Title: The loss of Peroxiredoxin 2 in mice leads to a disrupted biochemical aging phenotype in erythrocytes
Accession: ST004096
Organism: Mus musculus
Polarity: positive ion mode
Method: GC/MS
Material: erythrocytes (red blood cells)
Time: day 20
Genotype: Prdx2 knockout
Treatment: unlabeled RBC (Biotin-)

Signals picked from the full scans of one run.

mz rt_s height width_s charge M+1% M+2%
98.3 210 4.2e5 1 - - -
171.6 210 3.8e5 2 - - -
79.8 210 3.7e5 1 - - -
98.9 210 7.3e5 1 - - -
188.7 210 6.6e5 1 - - -
85.5 210 3.6e5 2 - - -
113.1 211 4.8e6 1 - - -
70.1 211 2.1e6 1 - - -
112.1 211 1.0e6 1 - - -
56.1 211 1.6e7 1 - - -
71.1 211 6.6e6 1 - - -
54.1 211 7.4e5 1 - - -
163.1 212 2.9e6 1 1 14 11
178.1 212 3.5e5 1 1 23 16
170.2 212 7.6e5 1 - - -
171.1 213 6.3e6 1 1 17 -
78.0 213 5.9e5 1 - - -
156.9 213 1.3e6 2 - - -
69.1 213 8.0e5 2 - - -
99.2 213 5.9e5 2 - - -
73.0 213 1.1e8 1 1 7 3
144.1 213 9.0e7 1 1 12 4
158.1 213 2.9e7 1 1 14 4
59.1 213 1.2e7 1 1 8 3
70.1 213 6.0e6 1 - - -
102.1 213 5.2e6 1 1 9 4
100.1 213 4.5e6 1 - - -
142.3 213 3.1e6 2 - - -
86.1 213 2.8e6 1 - - -
57.1 213 2.4e6 1 - - -
58.1 213 2.4e6 1 - - -
98.1 213 2.2e6 1 - - -
71.1 213 2.0e6 1 - - -
55.1 213 1.6e6 1 - - -
114.1 213 1.5e6 1 - - -
84.1 213 1.4e6 1 - - -
101.2 213 1.1e6 1 - - -
128.1 213 9.7e5 1 - - -
155.7 213 9.6e5 1 - - -
64.5 213 8.5e5 1 1 10 -
116.1 213 7.7e5 1 - - -
173.2 213 6.7e5 2 - - -
130.1 213 6.4e5 2 - - -
87.1 213 4.8e5 1 - - -
115.1 213 4.7e5 1 - - -
68.1 213 4.5e5 1 - - -
140.7 213 4.4e5 2 - - -
85.1 213 4.3e5 1 - - -
54.1 213 4.1e5 1 - - -
129.2 213 3.8e5 1 - - -
143.0 214 4.6e6 2 - - -
206.8 217 3.5e5 2 - - -
72.0 219 6.1e6 1 - - -
87.1 219 4.2e6 1 1 4 1
58.1 219 3.5e6 1 - - -
74.1 219 1.1e6 2 - - -
55.1 219 4.3e5 2 - - -
86.1 220 4.3e5 2 - - -
71.1 220 4.0e5 1 - - -
73.0 220 8.2e6 2 - - -
130.1 220 4.9e6 1 1 18 6
129.5 220 1.3e6 1 - - -
59.1 220 8.6e5 1 1 11 11
116.1 220 4.5e5 1 - - -
56.1 220 3.3e5 2 - - -
158.2 220 1.0e6 1 1 20 4
281.1 222 2.0e6 1 1 28 18
265.1 222 3.4e5 1 - - -
73.0 223 9.2e6 2 - - -
221.1 223 6.8e6 1 1 26 12
220.6 223 8.6e5 2 - - -
263.3 223 7.7e5 1 1 30 -
133.1 223 7.1e5 1 1 13 13
205.2 223 6.6e5 1 - - -
175.1 223 5.0e5 1 - - -
189.1 223 4.3e5 1 - - -
191.1 223 3.4e5 2 - - -
183.1 232 5.5e5 1 1 14 2
86.1 233 1.6e6 1 1 12 -
56.1 233 9.2e5 1 - - -
125.9 233 8.3e5 1 1 5 -
69.0 233 6.2e5 2 - - -
85.1 233 4.1e5 1 - - -
58.1 233 6.0e6 1 1 5 1
72.1 233 1.7e6 2 - - -
115.1 233 1.1e6 1 1 11 -
57.2 233 5.0e5 2 - - -
100.0 233 3.6e5 2 1 15 9
105.1 234 3.4e5 1 1 10 3
75.0 237 8.7e5 2 - - -
221.1 245 8.2e5 1 1 23 24
131.1 245 7.2e5 2 - - -
173.4 245 3.8e5 1 - - -
73.0 245 1.6e7 1 1 9 6
147.1 245 1.2e7 1 1 16 10
151.1 245 2.5e6 1 1 16 5
174.1 245 2.5e6 1 1 18 8
262.2 245 2.4e6 1 1 29 13
77.0 245 2.1e6 1 1 11 5
100.1 245 1.1e6 1 1 11 12
266.2 245 9.4e5 1 1 29 11
146.0 245 5.6e5 1 - - -
145.2 245 5.1e5 1 - - -
168.1 245 5.1e5 1 1 18 20
133.1 245 5.0e5 1 - - -
59.1 245 4.4e5 1 1 10 12
99.6 245 4.4e5 2 - - -
150.1 245 4.3e5 1 - - -
158.1 245 4.2e5 1 1 11 16
224.1 245 3.6e5 1 1 22 -
265.3 245 3.3e5 1 - - -
146.4 245 9.1e5 2 - - -
72.0 245 5.9e5 4 - - -
72.5 248 8.9e5 1 - - -
207.1 249 1.0e6 2 - - -
86.2 253 1.1e6 1 1 9 3
207.1 259 1.0e6 2 1 23 17
146.7 259 3.3e5 2 - - -
174.1 260 1.6e6 1 1 14 6
130.1 260 1.8e6 1 - - -
100.1 260 3.2e5 1 - - -
189.4 261 6.2e5 1 - - -
133.0 262 3.2e6 1 1 16 6
129.0 262 6.5e5 1 - - -
73.0 262 6.2e7 1 1 9 10
147.0 262 5.0e7 1 1 13 7
117.0 262 3.5e7 1 1 10 4
191.1 262 7.4e6 1 1 24 9
190.1 262 6.0e6 1 - - -
66.1 262 5.2e6 1 1 10 -
116.1 262 3.7e6 1 - - -
59.1 262 2.7e6 1 1 11 25
131.0 262 2.2e6 1 - - -
219.1 262 1.9e6 1 1 22 12
88.1 262 1.8e6 1 - - -
58.1 262 1.4e6 1 - - -
55.0 262 1.3e6 1 - - -
71.1 262 1.1e6 1 - - -
115.0 262 1.1e6 1 - - -
101.1 262 1.0e6 1 - - -
132.1 262 9.6e5 1 - - -
144.7 262 9.0e5 1 - - -
87.0 262 7.1e5 1 - - -
102.1 262 6.0e5 1 - - -
52.1 262 5.6e5 1 - - -
57.1 262 4.9e5 1 - - -
103.0 262 4.5e5 1 - - -
67.4 262 4.0e5 1 - - -
188.2 262 3.6e5 5 - - -
70.0 262 3.3e5 1 - - -
65.5 262 4.8e5 1 - - -
221.2 266 4.6e5 1 - - -
73.1 268 3.7e6 2 1 9 -
72.3 268 7.8e5 1 - - -
77.0 268 6.1e5 4 1 12 -
103.1 268 5.0e5 1 - - -
192.1 268 5.2e5 2 - - -
160.2 270 3.4e5 1 - - -
72.2 276 4.6e5 1 - - -
148.1 277 5.1e5 1 - - -
217.2 277 4.6e5 1 1 14 7
147.1 277 2.4e6 1 - - -
77.1 278 3.4e5 3 - - -
142.6 281 5.7e5 1 - - -
143.1 282 2.9e6 1 1 17 -
75.0 282 1.2e6 1 - - -
188.1 282 6.9e5 1 - - -
70.1 282 5.7e5 1 - - -
203.2 282 3.5e5 1 1 14 -
83.8 284 7.2e5 2 - - -
86.1 284 4.9e7 1 1 5 -
73.0 284 2.2e7 1 1 8 6
198.1 284 6.5e6 1 1 13 4
77.0 284 6.2e6 1 1 12 4
58.1 284 4.0e6 1 - - -
72.1 284 3.5e6 1 - - -
56.1 284 3.4e6 1 - - -
57.1 284 2.4e6 1 - - -
70.1 284 2.3e6 1 - - -
84.3 284 1.8e6 1 - - -
127.0 284 1.4e6 1 1 11 8
120.1 284 1.3e6 1 1 15 7
69.0 284 8.7e5 1 - - -
170.0 284 8.5e5 1 1 11 7
71.2 284 7.8e5 2 - - -
76.1 284 7.3e5 1 - - -
130.2 284 7.0e5 2 - - -
55.1 284 6.4e5 1 - - -
255.2 284 5.8e5 1 1 16 7
59.1 284 5.7e5 1 - - -
113.1 284 4.2e5 1 - - -
143.0 284 3.6e5 1 - - -
54.1 284 3.6e5 1 - - -
63.0 284 3.5e5 1 1 11 -
85.2 284 4.6e6 1 - - -
71.1 284 6.5e5 2 - - -
197.2 284 4.9e5 2 - - -
116.1 285 1.1e7 1 1 9 4
147.1 285 2.1e6 1 1 18 10
190.1 285 6.0e5 1 1 23 -
